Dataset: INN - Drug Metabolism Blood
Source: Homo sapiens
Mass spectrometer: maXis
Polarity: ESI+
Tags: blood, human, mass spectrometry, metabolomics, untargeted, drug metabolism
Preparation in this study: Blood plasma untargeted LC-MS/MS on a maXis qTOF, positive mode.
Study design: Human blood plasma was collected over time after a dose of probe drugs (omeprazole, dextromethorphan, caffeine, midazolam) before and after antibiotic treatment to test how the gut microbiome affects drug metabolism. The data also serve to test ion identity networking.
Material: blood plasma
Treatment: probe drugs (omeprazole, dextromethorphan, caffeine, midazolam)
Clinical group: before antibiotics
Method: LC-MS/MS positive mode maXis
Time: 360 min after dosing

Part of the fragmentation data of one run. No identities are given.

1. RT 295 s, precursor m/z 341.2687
mz: [101.982, 119.089, 142.161, 149.054, 162.908, 191.143, 207.173, 298.277, 321.195, 341.270]
rel: [10, 7, 5, 12, 4, 13, 9, 8, 8, 100]

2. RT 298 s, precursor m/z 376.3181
mz: [223.170, 232.216, 258.039, 269.223, 292.248, 319.265, 342.281, 355.178, 356.139, 357.188, 359.123, 374.199, 374.296, 376.321]
rel: [9, 8, 7, 9, 9, 10, 11, 7, 5, 7, 5, 13, 11, 100]

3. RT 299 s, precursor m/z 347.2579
mz: [96.025, 150.992, 188.049, 229.998, 289.223, 294.870, 323.857, 347.256]
rel: [7, 8, 8, 7, 9, 10, 6, 100]

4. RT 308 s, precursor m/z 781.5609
mz: [184.074, 185.077, 721.479]
rel: [100, 4, 5]

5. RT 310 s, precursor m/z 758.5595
mz: [184.074, 185.077, 758.569]
rel: [100, 7, 63]

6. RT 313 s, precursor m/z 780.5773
mz: [146.981, 184.074, 185.074, 597.492, 721.467]
rel: [3, 100, 3, 3, 5]

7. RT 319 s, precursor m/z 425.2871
mz: [148.005, 152.868, 161.009, 169.047, 190.996, 241.050, 313.385, 341.830, 358.815, 391.042, 422.298, 422.700, 425.287]
rel: [7, 7, 5, 8, 7, 8, 7, 8, 4, 3, 10, 6, 100]

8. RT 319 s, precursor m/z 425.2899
mz: [96.089, 107.967, 184.069, 189.057, 194.995, 242.853, 255.012, 259.048, 285.810, 292.239, 299.109, 315.114, 359.328, 363.940, 381.773, 387.333, 423.433, 425.293]
rel: [10, 7, 6, 10, 7, 8, 9, 7, 7, 5, 9, 8, 9, 5, 7, 7, 7, 100]

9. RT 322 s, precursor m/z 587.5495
mz: [145.108, 213.024, 281.252, 283.108, 303.761, 305.053, 339.163, 351.147, 356.892, 403.204, 420.757, 450.755, 456.270, 463.139, 478.330, 479.271, 480.344, 505.070, 519.092, 531.319, 585.400, 587.551]
rel: [6, 5, 6, 10, 6, 7, 6, 6, 7, 7, 6, 5, 6, 6, 18, 6, 6, 6, 6, 6, 7, 100]

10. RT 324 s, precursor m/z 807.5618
mz: [146.981, 184.073, 185.079, 594.817, 601.519, 602.528, 623.500, 747.488, 807.566]
rel: [4, 100, 4, 3, 4, 4, 7, 4, 9]

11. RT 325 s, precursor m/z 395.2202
mz: [173.014, 185.012, 187.026, 199.000, 203.021, 229.074, 313.167, 314.175, 331.179, 332.178, 333.172, 349.188, 350.195, 351.182, 353.286, 354.206, 367.198, 368.193, 369.196, 372.209, 374.198, 379.318]
rel: [40, 14, 34, 23, 14, 16, 72, 21, 87, 12, 15, 92, 50, 48, 15, 18, 100, 14, 16, 58, 21, 15]

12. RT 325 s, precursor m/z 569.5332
mz: [108.062, 117.037, 123.116, 156.049, 161.089, 187.007, 283.282, 310.308, 310.331, 311.319, 313.287, 314.760, 483.103, 525.306, 525.350, 551.523, 552.525, 555.358, 566.575, 567.294, 567.424, 569.534]
rel: [2, 2, 2, 3, 3, 2, 5, 4, 3, 3, 2, 2, 2, 2, 2, 10, 7, 3, 4, 2, 2, 100]

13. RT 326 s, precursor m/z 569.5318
mz: [117.035, 125.130, 269.849, 281.281, 299.212, 299.315, 309.327, 311.271, 311.297, 311.335, 312.132, 317.246, 327.334, 328.346, 331.308, 443.349, 551.462, 551.527, 566.629, 567.399, 567.579, 569.532]
rel: [2, 3, 3, 2, 4, 3, 3, 2, 3, 3, 3, 2, 3, 2, 3, 3, 3, 10, 3, 6, 3, 100]

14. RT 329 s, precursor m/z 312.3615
mz: [179.177, 184.887, 204.043, 312.359]
rel: [9, 5, 9, 100]

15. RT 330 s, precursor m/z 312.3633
mz: [158.991, 172.988, 216.178, 296.320, 312.363]
rel: [6, 8, 3, 6, 100]

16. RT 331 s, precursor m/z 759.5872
mz: [184.073, 185.075]
rel: [100, 4]

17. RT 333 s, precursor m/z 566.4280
mz: [95.084, 124.120, 159.106, 242.020, 267.267, 282.278, 283.197, 299.311, 310.311, 327.336, 339.247, 340.254, 341.307, 359.308, 387.270, 387.789, 388.273, 389.273, 417.228, 489.265, 563.425, 564.431]
rel: [15, 13, 13, 15, 15, 18, 18, 51, 62, 16, 48, 27, 15, 22, 44, 13, 50, 13, 16, 22, 100, 27]

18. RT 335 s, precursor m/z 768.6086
mz: [166.984, 184.073, 185.079, 186.076, 339.158, 407.301, 438.221, 501.066, 586.890, 588.898, 688.999, 766.560]
rel: [3, 100, 8, 3, 6, 3, 5, 4, 3, 4, 4, 10]

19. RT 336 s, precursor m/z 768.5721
mz: [183.989, 184.074, 185.080, 478.338, 628.992, 741.162, 765.533, 766.572]
rel: [4, 100, 6, 6, 4, 3, 3, 5]

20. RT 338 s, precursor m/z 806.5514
mz: [146.981, 184.074, 185.072, 284.811, 420.317, 601.522, 621.099, 623.498, 747.499, 748.491, 804.564]
rel: [4, 100, 6, 3, 4, 4, 4, 8, 8, 4, 5]

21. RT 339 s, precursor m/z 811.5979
mz: [184.073, 185.074, 807.569, 808.588, 809.583, 811.609]
rel: [100, 3, 6, 12, 5, 16]

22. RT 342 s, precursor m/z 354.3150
mz: [80.027, 95.015, 98.048, 99.063, 101.044, 109.103, 113.079, 127.093, 149.099, 181.157, 184.086, 271.789, 295.275, 301.126, 313.297, 314.297, 315.051, 331.307, 332.302, 332.830, 352.221, 354.316]
rel: [10, 14, 13, 12, 9, 11, 11, 20, 8, 10, 11, 9, 15, 9, 27, 9, 9, 100, 22, 12, 10, 8]

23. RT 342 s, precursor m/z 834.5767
mz: [184.074, 185.077, 524.383]
rel: [100, 5, 3]

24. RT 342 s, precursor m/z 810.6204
mz: [184.074, 185.076, 623.504, 747.491, 806.567, 807.572, 808.580]
rel: [100, 8, 4, 4, 7, 10, 11]

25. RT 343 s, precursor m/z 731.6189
mz: [108.093, 121.102, 171.104, 184.073, 185.077, 190.903, 290.065, 337.273, 338.276, 392.300, 421.244, 435.329, 447.852, 526.442, 559.050, 567.798, 670.757, 702.356, 709.012, 728.550, 728.901, 729.554]
rel: [5, 5, 3, 100, 13, 3, 3, 7, 5, 7, 4, 5, 4, 6, 4, 4, 4, 4, 5, 8, 4, 4]

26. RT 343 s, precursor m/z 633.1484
mz: [205.070, 223.063, 225.065, 229.033, 267.016, 283.051, 287.008, 299.071, 301.061, 355.072, 356.074, 357.064, 358.071, 361.026, 371.100, 372.097, 373.100, 374.107, 431.083, 465.689, 494.989, 633.153]
rel: [3, 4, 4, 2, 2, 3, 2, 5, 3, 4, 6, 8, 3, 2, 3, 5, 8, 4, 3, 2, 2, 100]

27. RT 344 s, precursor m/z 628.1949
mz: [223.062, 224.072, 225.048, 226.049, 266.997, 281.047, 285.017, 297.079, 299.060, 300.065, 355.069, 356.068, 357.067, 359.024, 371.101, 372.101, 373.092, 374.097, 391.305, 445.124, 446.109, 538.319]
rel: [46, 46, 13, 20, 42, 18, 30, 21, 35, 11, 100, 21, 30, 28, 98, 34, 14, 13, 15, 15, 20, 12]

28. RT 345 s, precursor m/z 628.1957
mz: [179.056, 191.898, 223.027, 223.066, 226.040, 297.081, 299.063, 331.098, 343.105, 355.068, 356.077, 357.063, 359.038, 371.097, 372.110, 373.107, 380.008, 429.089, 430.082, 445.128, 446.119, 625.903]
rel: [13, 16, 13, 54, 14, 31, 40, 50, 21, 48, 56, 15, 16, 100, 14, 23, 14, 17, 28, 23, 17, 14]

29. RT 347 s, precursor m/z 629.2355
mz: [121.016, 207.129, 223.049, 291.091, 294.217, 299.141, 300.114, 305.092, 323.143, 331.102, 332.108, 333.106, 343.107, 344.109, 353.805, 372.097, 384.947, 404.998, 437.194, 442.712, 609.470, 629.241]
rel: [30, 11, 12, 20, 11, 14, 11, 13, 15, 100, 27, 12, 26, 12, 12, 12, 10, 10, 11, 14, 11, 74]

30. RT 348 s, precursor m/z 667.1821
mz: [193.121, 261.106, 318.116, 331.099, 354.061, 429.167, 437.228, 468.137, 496.187, 573.159, 606.163, 631.162, 632.166, 633.179, 644.621, 645.609, 649.182, 652.110, 663.044, 664.110, 664.438, 667.191]
rel: [12, 8, 9, 10, 8, 8, 11, 8, 11, 11, 10, 100, 11, 18, 13, 8, 12, 10, 9, 11, 10, 14]

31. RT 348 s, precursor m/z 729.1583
mz: [105.072, 123.939, 184.074, 215.025, 238.052, 327.224, 337.273, 354.769, 359.162, 392.280, 513.302, 589.550, 599.461, 663.136, 685.431, 686.453, 690.158, 693.137, 694.148, 695.122, 707.127, 711.148]
rel: [5, 5, 100, 7, 4, 5, 16, 4, 5, 8, 4, 8, 5, 8, 8, 7, 5, 23, 11, 4, 6, 5]

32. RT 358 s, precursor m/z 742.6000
mz: [119.085, 160.983, 183.851, 184.074, 184.894, 185.075, 186.072, 191.176, 279.228, 280.965, 289.972, 304.147, 333.240, 342.851, 381.291, 410.808, 436.775, 490.733, 603.533, 700.827, 702.116, 740.642]
rel: [4, 5, 3, 100, 4, 5, 5, 4, 4, 4, 3, 3, 4, 3, 3, 4, 3, 4, 7, 3, 4, 3]

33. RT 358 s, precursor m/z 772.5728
mz: [184.074, 185.076, 768.587, 769.584, 770.568, 770.614]
rel: [100, 6, 19, 6, 4, 4]

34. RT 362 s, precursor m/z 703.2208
mz: [80.948, 184.070, 207.031, 208.043, 223.064, 225.041, 225.062, 281.050, 285.016, 298.081, 299.063, 341.007, 343.012, 355.070, 356.069, 371.105, 372.101, 373.097, 429.096, 445.125, 446.140, 563.525]
rel: [18, 16, 14, 20, 42, 21, 17, 17, 49, 14, 23, 20, 25, 86, 13, 100, 24, 38, 44, 46, 27, 25]

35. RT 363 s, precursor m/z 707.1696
mz: [123.057, 184.074, 197.079, 223.063, 269.972, 288.003, 299.064, 300.083, 355.069, 357.077, 358.067, 371.104, 372.123, 373.099, 429.111, 430.086, 431.099, 445.736, 447.126, 448.111, 493.812, 707.171]
rel: [2, 4, 2, 5, 2, 2, 7, 2, 2, 2, 3, 6, 3, 4, 2, 3, 3, 2, 3, 2, 2, 100]

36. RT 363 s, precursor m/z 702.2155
mz: [223.061, 225.046, 267.001, 268.003, 281.051, 297.082, 299.063, 341.017, 355.067, 356.068, 357.071, 359.026, 371.103, 372.102, 373.092, 429.086, 430.093, 445.123, 446.119, 448.117, 559.511, 562.537]
rel: [38, 37, 17, 26, 29, 43, 41, 45, 100, 26, 32, 42, 89, 40, 32, 55, 28, 60, 25, 28, 32, 19]

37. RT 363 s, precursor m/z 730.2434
mz: [83.088, 183.034, 184.073, 190.899, 224.801, 224.843, 280.797, 289.140, 399.114, 429.069, 443.194, 534.852, 546.657, 559.523, 560.506, 579.574, 629.537, 641.708, 656.890, 686.438, 726.554, 727.570]
rel: [6, 4, 100, 5, 4, 4, 5, 4, 5, 4, 6, 5, 6, 5, 4, 4, 4, 4, 4, 5, 4, 6]

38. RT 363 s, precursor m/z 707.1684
mz: [213.008, 223.062, 225.062, 239.137, 241.047, 267.992, 283.065, 285.011, 312.761, 341.020, 355.066, 357.070, 371.100, 371.827, 372.102, 373.116, 374.065, 447.117, 504.896, 553.021, 646.684, 707.172]
rel: [2, 2, 6, 2, 3, 2, 2, 2, 2, 4, 3, 7, 3, 4, 7, 3, 2, 7, 3, 3, 2, 100]

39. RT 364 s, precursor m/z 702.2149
mz: [184.065, 191.001, 223.062, 225.041, 266.998, 281.047, 297.085, 299.079, 341.021, 355.069, 356.078, 359.030, 360.026, 371.099, 372.110, 373.115, 429.085, 445.124, 448.127, 559.530, 642.817, 700.371]
rel: [31, 19, 31, 26, 16, 28, 24, 18, 21, 87, 32, 30, 30, 100, 35, 29, 60, 28, 23, 19, 25, 17]

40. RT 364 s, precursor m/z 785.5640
mz: [184.074, 185.078]
rel: [100, 5]

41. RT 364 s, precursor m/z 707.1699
mz: [184.071, 184.893, 185.076, 223.067, 224.061, 243.144, 275.015, 297.101, 301.071, 329.203, 342.770, 353.257, 355.073, 371.101, 372.102, 373.096, 410.244, 417.158, 540.211, 703.556, 705.509, 707.168]
rel: [14, 4, 4, 5, 5, 4, 4, 5, 5, 4, 5, 4, 5, 6, 8, 5, 4, 4, 5, 4, 4, 100]

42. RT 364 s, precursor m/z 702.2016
mz: [132.990, 158.965, 184.892, 194.997, 223.068, 288.095, 297.092, 299.068, 301.066, 355.076, 356.070, 368.956, 371.100, 372.109, 373.090, 399.249, 429.096, 430.096, 445.125, 471.739, 560.525, 665.311]
rel: [41, 36, 61, 35, 33, 53, 39, 71, 30, 43, 71, 31, 98, 72, 36, 34, 94, 37, 100, 35, 40, 35]

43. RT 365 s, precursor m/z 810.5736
mz: [184.073, 185.076, 748.491, 806.566, 807.574, 808.593]
rel: [100, 7, 3, 11, 12, 10]

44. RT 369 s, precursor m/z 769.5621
mz: [183.062, 183.987, 184.073, 185.077, 186.082]
rel: [3, 3, 100, 10, 3]

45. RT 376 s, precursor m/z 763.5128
mz: [101.070, 118.971, 146.980, 184.072, 190.903, 239.134, 248.901, 302.815, 322.974, 369.791, 382.840, 406.937, 543.040, 559.515, 566.261, 620.541, 697.464, 705.482, 714.488, 759.569, 760.570, 761.581]
rel: [20, 6, 14, 100, 6, 6, 5, 5, 4, 5, 5, 4, 7, 5, 5, 6, 5, 6, 7, 14, 11, 13]

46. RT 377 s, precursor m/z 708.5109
mz: [264.960, 309.812, 334.837, 382.066, 403.821, 440.227, 495.264, 496.268, 551.330, 551.460, 552.333, 607.387, 608.393, 610.403, 647.500, 663.339, 663.456, 664.450, 665.455, 673.301, 705.576, 708.510]
rel: [12, 8, 12, 8, 12, 10, 14, 8, 50, 8, 28, 69, 18, 9, 9, 10, 100, 23, 16, 12, 12, 22]

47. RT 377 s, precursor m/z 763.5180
mz: [101.071, 147.005, 162.055, 166.064, 184.073, 185.079, 186.078, 244.840, 258.814, 403.321, 403.722, 428.773, 440.820, 593.204, 598.021, 621.104, 630.035, 663.433, 756.806, 759.570, 760.561, 761.573]
rel: [48, 5, 4, 5, 100, 6, 5, 4, 4, 4, 4, 4, 6, 4, 4, 4, 4, 4, 5, 11, 11, 6]

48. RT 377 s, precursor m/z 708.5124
mz: [90.978, 98.889, 163.142, 184.077, 185.091, 190.902, 206.875, 216.921, 376.976, 439.205, 495.265, 496.265, 505.779, 551.329, 552.326, 607.387, 608.387, 615.656, 663.455, 664.438, 705.546, 708.519]
rel: [6, 6, 8, 6, 9, 8, 6, 14, 6, 15, 25, 14, 10, 29, 20, 34, 11, 8, 100, 19, 8, 36]

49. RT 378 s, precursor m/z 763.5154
mz: [98.072, 100.110, 101.071, 125.002, 126.906, 146.978, 184.073, 184.119, 185.076, 342.772, 429.254, 456.315, 460.956, 472.709, 481.117, 499.195, 579.576, 593.006, 759.561, 760.575, 761.593, 761.726]
rel: [8, 6, 100, 13, 6, 6, 80, 9, 18, 7, 6, 6, 6, 6, 6, 6, 6, 7, 11, 21, 6, 6]

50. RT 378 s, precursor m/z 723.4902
mz: [495.266, 551.323, 607.386, 608.403, 663.457, 664.459, 665.465, 685.437, 686.440, 687.455]
rel: [5, 6, 9, 3, 11, 8, 3, 100, 27, 6]

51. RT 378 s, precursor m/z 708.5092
mz: [107.967, 184.069, 206.885, 383.142, 401.784, 439.198, 454.720, 492.986, 495.266, 496.264, 551.326, 551.994, 552.329, 607.396, 608.377, 608.483, 663.457, 664.454, 665.452, 688.472, 706.193, 708.513]
rel: [10, 12, 14, 12, 10, 24, 10, 10, 11, 32, 56, 11, 45, 67, 14, 13, 100, 85, 11, 12, 11, 60]

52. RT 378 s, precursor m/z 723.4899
mz: [495.263, 551.335, 663.456, 664.457, 685.435, 686.439, 687.445]
rel: [6, 3, 13, 6, 100, 35, 9]

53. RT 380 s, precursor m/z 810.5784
mz: [184.074, 185.081, 623.503, 748.510, 806.558, 807.568]
rel: [100, 6, 6, 5, 11, 6]

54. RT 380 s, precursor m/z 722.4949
mz: [495.265, 552.335, 607.393, 663.454, 664.460, 685.435, 686.438]
rel: [6, 4, 12, 11, 10, 100, 39]

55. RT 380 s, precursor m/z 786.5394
mz: [124.087, 125.000, 184.073, 185.073, 607.394, 663.458, 783.584, 784.585]
rel: [16, 3, 100, 7, 4, 4, 3, 35]

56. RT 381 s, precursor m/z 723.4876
mz: [495.263, 551.338, 607.390, 608.393, 663.454, 664.456, 665.452, 685.436, 686.444]
rel: [4, 4, 9, 3, 16, 6, 6, 100, 45]

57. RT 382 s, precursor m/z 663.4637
mz: [190.907, 292.960, 307.130, 327.043, 327.078, 329.822, 332.108, 383.140, 439.199, 440.209, 441.204, 465.194, 495.262, 496.263, 551.329, 552.325, 553.331, 607.391, 608.395, 609.390, 610.377, 663.454]
rel: [5, 4, 4, 5, 5, 4, 5, 16, 20, 5, 6, 5, 50, 18, 66, 15, 9, 40, 26, 5, 5, 100]

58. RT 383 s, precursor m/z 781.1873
mz: [124.087, 146.977, 184.072, 184.115, 185.075, 223.065, 242.845, 356.082, 371.104, 373.097, 400.749, 415.057, 439.204, 470.191, 521.161, 575.505, 597.474, 598.492, 663.454, 722.519, 779.676, 781.184]
rel: [6, 3, 100, 4, 5, 7, 4, 8, 12, 3, 3, 4, 6, 4, 4, 5, 6, 6, 6, 6, 4, 65]

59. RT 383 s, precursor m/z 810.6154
mz: [166.061, 184.073, 185.077, 316.152, 602.532, 806.564, 807.572, 808.573]
rel: [4, 100, 11, 3, 3, 4, 8, 6]

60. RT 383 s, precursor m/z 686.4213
mz: [82.946, 117.960, 190.902, 208.976, 235.153, 285.174, 306.873, 335.188, 345.746, 352.796, 353.157, 357.977, 379.022, 387.977, 491.157, 493.183, 519.454, 543.050, 557.266, 683.425, 684.251, 684.433]
rel: [36, 67, 100, 58, 67, 42, 53, 49, 49, 61, 36, 47, 36, 36, 40, 39, 44, 46, 46, 50, 40, 39]
